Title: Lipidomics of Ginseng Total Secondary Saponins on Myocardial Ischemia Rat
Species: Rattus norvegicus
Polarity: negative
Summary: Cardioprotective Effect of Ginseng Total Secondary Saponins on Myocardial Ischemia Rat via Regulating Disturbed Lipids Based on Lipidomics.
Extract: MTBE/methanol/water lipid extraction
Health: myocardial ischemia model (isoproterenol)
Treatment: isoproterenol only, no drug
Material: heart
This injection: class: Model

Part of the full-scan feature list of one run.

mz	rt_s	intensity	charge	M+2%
836.588	205	2.8e4	1	-
943.654	396	4.0e4	1	14
1056.739	396	3.9e4	1	16
661.276	397	2.7e5	1	5
683.258	397	5.0e4	1	-
601.254	404	8.9e5	1	3
623.237	404	1.7e5	1	4
691.224	405	3.3e4	1	6
1088.745	406	1.5e4	1	21
975.659	408	1.9e4	1	23
625.255	408	1.5e4	1	-
586.316	415	2.3e4	1	-
587.240	417	1.8e4	1	-
498.263	421	2.1e4	1	-
595.290	423	9.6e4	1	4
663.276	423	1.8e4	1	-
643.289	424	2.3e4	1	-
538.316	425	6.6e4	1	-
619.288	426	5.6e5	1	4
687.276	426	6.7e4	1	6
740.493	427	4.2e4	1	9
853.578	427	4.2e4	1	13
826.559	427	2.9e4	1	27
713.474	427	2.2e4	1	38
520.269	428	2.0e4	1	19
568.269	429	1.1e5	1	3
498.263	429	2.2e4	1	-
544.269	432	6.9e4	1	-
566.251	432	1.6e4	1	-
643.289	433	2.1e4	1	-
595.289	434	1.2e5	1	3
663.276	434	2.2e4	1	-
619.288	436	5.7e5	1	4
687.276	436	6.8e4	1	6
538.315	438	8.3e4	1	4
568.268	438	5.5e4	1	5
989.675	439	3.3e4	1	16
1102.760	440	3.0e4	1	22
520.268	440	2.1e4	1	-
555.273	440	1.5e4	1	-
507.273	441	8.5e4	1	-
544.269	441	5.1e4	1	-
603.270	441	3.5e4	1	-
575.261	441	2.0e4	1	-
612.329	445	9.8e5	1	5
680.317	445	7.1e4	1	-
632.317	446	1.4e5	1	4
504.309	446	2.1e4	1	-
1179.664	446	1.9e4	-	-
1151.650	446	1.7e4	1	-
836.586	446	1.7e4	1	-
564.330	447	1.5e6	1	4
1083.663	447	1.2e5	1	21
723.502	447	1.9e4	1	-
1155.663	448	3.3e4	1	-
1107.663	449	1.3e5	1	22
588.329	450	3.3e6	1	4
1131.662	450	2.1e5	1	23
656.317	450	6.3e4	1	-
555.272	450	1.7e4	-	-
1135.597	450	1.7e4	1	-
1067.609	451	2.6e5	1	19
592.264	451	5.2e4	1	-
528.309	451	3.3e4	-	-
524.277	452	1.4e6	1	3
1049.562	452	2.2e5	1	20
615.269	452	2.2e4	1	-
476.278	453	1.0e5	1	-
531.272	453	2.2e4	-	-
1032.557	453	2.0e4	1	-
1025.562	454	1.9e5	1	-
507.272	454	9.2e4	1	-
953.562	454	2.0e4	-	-
1047.544	454	1.8e4	1	-
853.575	454	1.6e4	-	-
544.265	454	1.5e4	-	-
977.563	455	9.1e4	1	16
1008.556	455	1.9e4	-	-
500.277	456	1.1e6	1	3
1001.562	456	4.7e5	1	17
612.329	456	1.8e5	1	5
568.265	456	6.6e4	1	-
1023.544	456	3.0e4	1	41
1019.609	457	1.4e5	1	16
571.288	457	3.1e4	1	-
564.330	458	7.6e5	1	3
1091.610	458	2.0e4	-	-
504.309	458	1.5e4	-	-
1043.609	459	2.5e5	1	18
1083.662	459	4.4e4	1	-
632.317	459	3.0e4	1	-
588.329	460	1.1e6	1	4
1107.662	460	8.1e4	1	18
1131.662	460	4.6e4	1	-
564.321	460	2.8e4	-	-
1049.562	461	1.9e5	1	20
615.269	461	4.6e4	1	-
524.268	461	4.3e4	1	-
582.283	461	1.8e4	-	-
614.345	463	6.3e4	1	-
1020.535	463	4.7e4	1	-
1038.582	463	2.2e4	1	-
495.251	464	5.6e5	1	-
996.534	465	1.9e5	1	-
991.508	465	1.7e5	1	18
977.562	465	1.3e5	1	16
476.278	465	9.2e4	1	-
500.270	465	5.1e4	-	-
522.283	465	2.8e4	-	-
1023.543	465	2.7e4	1	-
953.563	465	2.0e4	-	-
958.520	465	1.8e4	1	-
953.493	465	1.6e4	-	-
999.543	465	1.6e4	-	-
1001.560	466	4.9e5	1	17
568.265	466	4.0e4	1	-
472.254	466	3.2e4	1	-
500.781	466	1.9e4	-	-
500.277	467	1.3e6	1	3
967.508	467	2.0e5	1	18
447.251	467	2.4e5	1	-
972.534	467	2.1e5	1	11
948.535	467	1.5e5	1	17
1027.577	467	7.4e4	1	12
919.510	468	5.0e5	1	15
943.508	468	4.0e5	1	15
895.510	468	1.3e5	1	13
994.517	468	2.0e4	1	-
459.755	468	1.5e4	-	-
995.608	469	9.3e4	1	13
990.581	469	3.1e4	1	19
1021.624	469	2.8e4	1	-
540.330	470	6.5e5	1	3
966.581	470	1.3e5	1	17
942.582	470	8.7e4	1	13
1035.662	470	3.7e4	1	-
955.529	470	1.9e4	1	-
597.303	471	3.5e4	1	-
515.239	471	1.9e4	1	-
471.251	472	6.3e5	1	1
590.345	472	6.4e4	1	-
1016.598	472	2.5e4	1	-
1040.598	472	1.9e4	1	-
941.491	472	1.4e4	1	-
614.345	473	8.8e4	1	7
539.238	473	4.5e4	1	-
483.272	474	4.0e4	-	-
558.283	474	2.0e4	1	-
998.551	475	5.9e4	1	22
974.552	475	3.2e4	1	-
452.278	475	2.3e4	-	-
924.536	475	1.9e4	1	-
979.578	476	1.8e4	1	15
526.293	477	7.4e5	1	4
1053.594	477	7.2e4	1	18
594.280	477	6.9e4	1	-
509.288	478	4.7e4	1	-
572.298	478	3.5e4	1	-
1021.626	480	6.5e4	1	16
522.283	480	3.4e4	1	-
1089.614	480	1.5e4	1	-
942.584	481	1.7e4	-	-
1103.650	482	4.6e4	1	-
557.320	482	1.9e4	-	-
676.304	482	1.8e4	1	-
540.329	483	2.6e6	1	3
1035.662	483	2.6e5	1	19
608.317	483	1.4e5	1	4
723.502	483	1.7e4	1	-
497.267	484	7.5e4	1	-
992.599	484	6.3e4	1	16
480.309	484	1.5e4	1	-
541.323	484	1.5e4	-	-
1061.677	485	9.0e4	1	19
947.610	486	6.7e4	1	16
1018.615	486	2.0e4	1	-
1047.641	487	4.0e4	1	19
979.578	487	3.3e4	1	18
572.298	487	2.8e4	1	-
950.552	487	2.3e4	1	-
566.345	488	1.4e6	1	3
973.626	488	1.6e5	1	14
905.563	488	6.8e4	1	12
1041.613	488	2.2e4	1	-
502.293	488	1.8e4	1	-
452.278	489	1.2e5	1	-
634.332	489	8.4e4	1	6
1087.694	489	7.8e4	1	20
520.265	489	2.8e4	1	-
452.272	489	1.7e4	1	-
509.288	490	9.6e4	1	-
614.345	490	2.6e4	1	-
713.472	490	2.3e4	1	39
506.325	490	2.2e4	1	-
1030.636	490	1.8e4	1	-
826.557	491	2.6e4	-	-
876.536	493	2.6e4	1	-
473.267	493	1.7e4	-	-
491.238	494	5.0e4	1	-
546.281	494	2.0e4	1	-
924.534	494	1.8e4	1	-
1005.593	494	1.6e4	1	-
847.509	495	3.3e5	1	11
478.293	495	1.3e5	1	3
902.551	495	8.9e4	1	13
950.551	495	6.6e4	1	-
869.491	495	4.1e4	1	12
423.251	496	2.3e5	1	-
616.360	497	9.5e4	1	6
994.614	497	2.9e4	1	-
944.598	498	2.1e5	1	17
1012.586	498	2.8e4	1	19
566.345	500	1.2e6	1	3
634.332	500	9.4e4	1	4
1087.694	500	6.8e4	1	25
506.325	500	2.5e4	1	-
497.267	501	4.3e4	1	-
952.568	501	2.4e4	1	12
1049.657	502	5.4e4	1	21
999.641	502	5.3e4	1	14
1057.625	503	1.9e4	1	-
528.301	503	1.6e4	1	-
552.309	503	1.5e4	-	-
1007.609	505	5.2e4	1	17
526.351	505	4.1e4	1	-
592.361	505	4.0e4	1	-
599.319	505	3.4e4	1	-
478.293	506	3.5e5	1	2
957.594	506	7.8e4	1	14
546.281	507	7.5e4	1	-
979.576	507	1.8e4	1	-
616.360	508	8.1e4	1	-
928.567	509	2.8e4	1	-
528.301	510	1.6e4	-	-
528.308	512	7.5e5	1	3
978.583	512	1.3e5	1	16
596.296	512	6.8e4	1	-
1057.625	512	5.8e4	1	16
1000.565	512	3.1e4	1	16
449.267	513	1.6e5	1	3
899.541	513	8.4e4	1	16
517.254	513	3.6e4	1	-
921.523	513	2.0e4	1	-
554.345	514	4.6e4	1	-
592.361	516	3.1e4	1	-
1049.594	516	2.2e4	1	14
599.319	517	4.0e5	1	5
667.306	517	3.9e4	1	4
853.576	517	3.2e4	1	-
949.557	517	2.3e4	1	16
499.283	519	2.5e5	1	3
999.573	519	1.5e4	1	-
567.270	520	2.8e4	1	-
740.492	521	3.4e4	-	-
552.367	521	2.9e4	1	-
504.309	521	1.7e4	1	-
524.299	524	1.2e5	1	3
546.282	524	2.0e4	1	-
554.326	528	1.7e4	1	-
570.369	533	1.8e4	-	-
636.349	534	6.4e4	1	-
568.353	534	1.7e4	-	-
704.337	534	1.6e4	1	-
511.304	538	4.2e4	1	-
554.325	538	1.5e4	1	-
548.297	539	4.4e4	1	-
961.627	539	3.8e4	1	15
616.284	540	1.7e4	1	-
763.531	543	7.2e4	1	13
762.535	543	1.8e4	-	-
739.531	545	2.4e5	1	11
636.348	545	2.1e5	1	5
738.535	545	5.8e4	-	-
704.336	545	3.8e4	1	-
568.361	547	3.1e6	1	3
715.531	547	5.3e5	1	9
1091.726	547	2.8e5	1	20
714.535	547	1.2e5	1	-
1159.714	547	3.0e4	1	20
922.639	547	1.6e4	1	19
508.340	548	4.5e4	1	-
585.351	548	1.9e4	-	-
974.646	549	2.7e4	-	-
960.631	549	1.9e4	-	-
1003.671	550	2.9e5	1	15
1071.660	550	2.5e4	1	-
713.473	550	2.0e4	1	-
826.558	550	2.0e4	1	-
480.301	551	6.0e4	1	-
616.283	551	1.8e4	-	-
548.296	552	9.9e4	1	-
983.605	552	8.4e4	1	16
918.583	552	4.8e4	1	-
853.575	552	3.4e4	1	-
740.492	552	3.2e4	1	-
1051.594	552	1.5e4	1	-
480.309	553	1.4e6	1	1
961.623	553	5.2e5	1	14
480.812	553	2.4e4	-	-
932.597	555	4.8e5	1	14
975.648	555	2.0e4	-	-
889.556	555	1.9e4	1	-
954.579	556	6.4e4	1	16
466.299	556	2.2e4	2	-
451.282	557	1.1e6	1	2
903.570	557	8.5e5	1	13
451.786	557	3.6e4	-	-
594.377	558	2.4e4	1	-
519.270	559	1.2e5	1	2
925.553	559	7.9e4	1	10
993.541	559	1.6e4	1	-
587.257	560	2.1e4	-	-
556.340	562	2.4e4	1	-
506.325	563	2.8e4	1	-
667.532	574	1.2e5	1	8
666.536	574	3.0e4	1	-
466.331	574	1.5e4	-	-
582.378	576	2.6e4	1	-
494.326	581	2.3e4	1	-
465.299	587	2.0e4	1	-
719.564	588	2.4e5	1	11
718.568	588	5.7e4	1	-
769.580	588	1.6e4	1	-
596.394	602	1.6e4	1	-
758.403	619	2.8e4	1	-
712.397	619	2.0e4	1	-
776.413	620	2.4e4	1	-
844.402	620	1.5e4	1	-
740.492	625	6.8e4	1	7
853.577	625	5.4e4	1	14
826.558	625	4.9e4	1	27
719.563	625	1.6e4	-	-
723.594	626	1.6e6	1	8
722.598	626	3.1e5	-	-
713.474	626	5.3e4	1	33
455.319	626	2.3e4	1	-
728.626	626	2.2e4	1	-
808.572	626	1.7e4	1	-
457.334	626	1.6e4	-	-
1081.907	626	1.5e4	-	-
457.298	627	3.8e4	1	-
714.412	630	1.2e5	1	9
777.408	630	7.8e4	1	9
760.417	631	2.7e5	1	11
750.389	631	1.3e5	1	31
828.406	631	3.7e4	1	15
799.429	631	3.1e4	1	-
723.595	634	1.5e4	-	-
744.421	635	7.5e6	1	10
734.393	635	3.0e5	1	35
761.412	635	1.1e5	1	16
783.434	635	4.8e4	1	9
699.405	635	2.2e4	1	-
745.456	635	2.1e4	1	-
812.411	635	1.9e4	1	-
745.443	635	1.8e4	-	-
698.417	636	1.3e6	1	10
508.282	636	4.4e4	1	-
954.659	636	1.8e4	1	-
555.311	637	3.0e4	-	-
555.311	643	1.6e4	-	-
740.492	644	1.0e5	1	8
723.502	644	9.0e4	1	9
713.473	644	7.8e4	1	30
853.577	644	7.1e4	1	11
826.559	644	7.0e4	1	28
836.587	644	4.3e4	1	8
923.506	651	5.7e5	1	12
945.488	651	6.8e4	1	9
461.753	651	2.4e4	2	-
1013.477	652	1.7e4	1	12
419.296	666	5.4e4	1	-
861.469	668	1.8e4	1	-
925.524	670	3.4e4	1	13
713.473	673	1.0e5	1	29
723.502	673	7.7e4	1	8
911.484	673	2.0e4	-	-
837.591	673	1.8e4	1	-
826.559	674	9.6e4	1	27
853.577	674	9.2e4	1	10
939.642	674	2.1e4	1	33
945.487	675	6.4e4	1	14
966.661	675	1.6e4	1	19
1013.476	675	1.5e4	1	-
923.504	677	9.7e5	1	12
461.752	677	3.3e4	2	-
837.469	677	3.0e4	1	11
879.476	677	2.8e4	1	15
863.482	684	3.0e6	1	12
431.742	684	9.7e4	2	-
431.747	684	2.6e4	2	-
953.454	686	3.4e4	1	17
841.503	690	1.6e4	1	-
887.469	690	1.5e4	-	-
849.469	693	4.4e4	1	10
817.502	693	2.9e4	1	12
639.411	694	4.2e4	1	5
889.500	694	3.6e4	-	-
564.344	694	2.7e4	1	-
925.522	697	6.2e4	1	12
